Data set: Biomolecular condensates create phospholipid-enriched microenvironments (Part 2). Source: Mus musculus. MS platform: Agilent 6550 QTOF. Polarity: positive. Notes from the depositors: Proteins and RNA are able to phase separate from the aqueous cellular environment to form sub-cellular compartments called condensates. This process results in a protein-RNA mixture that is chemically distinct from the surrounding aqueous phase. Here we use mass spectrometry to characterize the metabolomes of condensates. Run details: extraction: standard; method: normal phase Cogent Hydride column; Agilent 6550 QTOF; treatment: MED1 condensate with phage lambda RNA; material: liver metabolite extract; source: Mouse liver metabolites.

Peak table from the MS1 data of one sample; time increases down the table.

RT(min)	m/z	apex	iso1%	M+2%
21.88	321.1	3.2e4	-	-
22.05	249.1	1.8e4	-	-
22.15	317.1	2.3e4	-	-
22.27	310.1	1.0e4	-	-
22.28	129.1	1.3e4	-	-
22.36	306.1	1.1e4	-	-
22.45	296.1	1.6e4	-	-
22.51	60.1	8.6e3	-	-
22.66	310.1	8.5e3	-	-
22.76	121.1	7.9e3	-	-
22.78	279.0	9.0e3	-	-
22.84	143.1	7.1e3	-	-
22.86	333.0	1.0e4	-	-
22.86	449.3	5.0e3	-	-
22.89	518.9	1.1e4	-	-
22.93	622.9	6.2e3	-	-
22.94	306.1	9.2e3	-	-
22.96	392.0	1.2e4	-	-
22.96	198.2	5.5e3	-	-
22.98	317.9	1.1e4	-	-
22.99	342.2	5.1e3	-	-
22.99	291.1	5.0e3	-	-
23.01	279.0	1.2e4	-	-
23.03	177.1	3.4e4	-	-
23.03	384.0	5.8e3	-	-
23.06	339.0	8.3e3	-	-
23.06	417.0	7.4e3	-	-
23.06	187.1	7.2e3	-	-
23.07	279.0	9.5e3	-	-
23.12	512.9	1.8e4	-	-
23.14	418.0	1.4e4	-	-
23.14	528.0	1.0e4	-	-
23.14	143.1	7.1e3	-	-
23.16	291.1	6.7e3	-	-
23.19	184.1	1.5e4	-	-
23.21	327.0	1.9e4	-	-
23.21	279.0	1.1e4	-	-
23.21	618.9	7.1e3	-	-
23.22	249.1	2.4e4	-	-
23.26	450.0	7.8e3	-	-
23.26	146.1	7.7e3	-	-
23.26	462.0	7.5e3	-	-
23.31	289.0	1.3e4	-	-
23.31	383.3	1.2e4	-	-
23.31	539.9	8.5e3	-	-
23.34	617.9	1.6e4	-	-
23.36	367.2	1.6e4	-	-
23.37	275.0	9.7e3	-	-
23.37	461.4	8.1e3	-	-
23.39	462.0	7.6e3	-	-
23.55	303.0	1.2e4	-	-
23.62	330.1	3.2e4	-	-
23.62	342.0	1.8e4	-	-
23.62	317.9	8.4e3	-	-
23.65	215.0	1.5e4	-	-
23.70	229.0	1.1e4	-	-
23.72	330.1	3.2e4	-	-
23.72	436.0	2.4e4	-	-
23.72	306.1	1.5e4	-	-
23.77	616.9	1.0e4	-	-
23.79	330.1	3.2e4	-	-
23.80	340.0	1.6e4	-	-
23.87	249.1	2.9e4	-	-
23.93	250.0	3.0e4	-	-
23.93	119.1	1.4e4	-	-
23.93	435.0	1.2e4	-	-
23.93	241.0	1.1e4	-	-
23.95	225.1	1.1e4	-	-
23.95	229.0	1.0e4	-	-
23.97	279.0	1.4e4	-	-
24.02	357.0	2.3e4	-	-
24.02	217.1	1.0e4	-	-
24.04	330.1	3.5e4	-	-
24.17	280.0	2.4e4	-	-
24.20	372.0	1.6e4	-	-
24.22	222.1	1.9e4	-	-
24.22	262.0	1.4e4	-	-
24.25	229.0	1.0e4	-	-
24.28	359.0	1.1e4	-	-
24.36	317.1	1.3e4	-	-
24.43	310.1	1.9e4	-	-
24.53	317.1	1.5e4	-	-
25.03	247.1	2.6e4	-	-
25.19	296.1	2.2e4	-	-
25.29	367.2	1.2e4	-	-
25.77	367.2	1.3e4	-	-
26.10	331.1	1.2e4	-	-
26.17	225.1	8.1e3	-	-
26.32	133.1	9.4e3	-	-
26.32	173.1	8.3e3	-	-
26.35	163.1	1.1e4	-	-
26.38	149.0	5.9e3	-	-
26.42	119.1	1.2e4	-	-
26.42	342.2	6.7e3	-	-
26.43	111.1	3.0e4	-	-
26.43	449.3	1.1e4	-	-
26.43	638.1	6.1e3	-	-
26.45	629.2	1.5e4	-	-
26.45	383.3	1.1e4	-	-
26.45	115.1	7.0e3	-	-
26.47	176.1	2.7e4	-	-
26.47	462.1	1.9e4	-	-
26.47	337.1	1.5e4	-	-
26.47	433.2	8.4e3	-	-
26.47	129.1	7.5e3	-	-
26.47	153.1	6.5e3	-	-
26.47	349.0	3.8e3	-	-
26.48	117.1	3.4e4	-	-
26.48	198.2	1.7e4	24	-
26.48	645.1	1.5e4	-	-
26.48	147.1	1.2e4	-	-
26.48	212.2	4.5e3	-	-
26.48	411.0	3.4e3	-	-
26.48	357.3	2.9e3	-	-
26.50	184.1	2.7e4	13	-
26.50	375.0	4.3e3	-	-
26.52	353.0	3.0e4	-	-
26.53	391.0	1.1e4	-	-
26.53	213.2	3.4e3	-	-
26.55	236.0	2.2e4	-	-
26.55	212.2	1.3e4	-	-
26.55	428.9	7.4e3	-	-
26.55	217.1	5.7e3	-	-
26.55	169.1	2.4e3	-	-
26.57	129.1	2.0e4	-	-
26.57	143.1	1.8e4	-	-
26.57	226.2	9.0e3	-	-
26.57	466.9	6.1e3	-	-
26.57	189.1	3.5e3	-	-
26.57	68.0	2.6e3	-	-
26.58	223.0	3.2e4	15	14
26.58	678.8	2.7e4	-	-
26.58	218.9	2.5e4	13	-
26.58	316.9	2.4e4	-	-
26.58	209.1	2.4e4	-	-
26.58	41.0	1.9e4	-	-
26.58	124.1	1.9e4	-	-
26.58	303.1	1.8e4	-	-
26.58	227.1	1.7e4	-	-
26.58	130.1	1.7e4	-	-
26.58	137.9	1.6e4	-	-
26.58	582.9	1.6e4	-	-
26.58	414.9	1.4e4	-	-
26.58	484.9	1.4e4	-	-
26.58	778.8	1.2e4	-	-
26.58	206.1	1.2e4	-	-
26.58	421.0	1.2e4	-	-
26.58	255.2	1.1e4	27	-
26.58	122.1	1.1e4	-	-
26.58	120.9	1.0e4	-	-
26.58	130.1	9.9e3	-	-
26.58	185.1	9.6e3	-	-
26.58	150.1	9.3e3	-	-
26.58	266.1	9.1e3	-	-
26.58	512.9	9.1e3	-	-
26.58	395.2	5.9e3	-	-
26.58	207.1	5.6e3	-	-
26.58	250.1	5.3e3	-	-
26.58	458.9	4.9e3	-	-
26.58	144.1	4.4e3	-	-
26.58	153.1	3.7e3	-	-
26.58	152.1	3.1e3	-	-
26.58	97.0	2.4e3	-	-
26.60	580.9	3.1e4	-	-
26.60	242.3	2.1e4	-	-
26.60	125.1	1.9e4	-	-
26.60	776.8	1.7e4	23	-
26.60	192.1	1.6e4	-	-
26.60	193.1	1.6e4	-	-
26.60	116.1	1.6e4	-	-
26.60	446.9	1.6e4	-	-
26.60	278.2	1.5e4	29	-
26.60	680.8	1.5e4	-	-
26.60	383.0	1.4e4	-	-
26.60	726.8	1.3e4	-	-
26.60	128.1	1.2e4	-	-
26.60	162.1	1.1e4	-	-
26.60	109.1	1.1e4	-	-
26.60	233.1	1.1e4	-	-
26.60	97.1	1.1e4	-	-
26.60	212.2	1.1e4	-	-
26.60	119.1	1.1e4	-	-
26.60	161.1	1.0e4	-	-
26.60	122.1	1.0e4	-	-
26.60	222.2	9.9e3	-	-
26.60	94.1	9.1e3	-	-
26.60	102.1	8.5e3	-	-
26.60	99.1	8.5e3	-	-
26.60	234.2	8.4e3	-	-
26.60	167.1	8.3e3	-	-
26.60	227.1	7.8e3	-	-
26.60	152.1	6.7e3	-	-
26.60	108.1	6.2e3	-	-
26.60	164.1	5.7e3	-	-
26.60	220.1	5.4e3	-	-
26.60	174.1	5.4e3	-	-
26.60	205.1	5.3e3	-	-
26.60	214.2	5.2e3	-	-
26.60	195.2	5.1e3	-	-
26.60	141.0	5.1e3	-	-
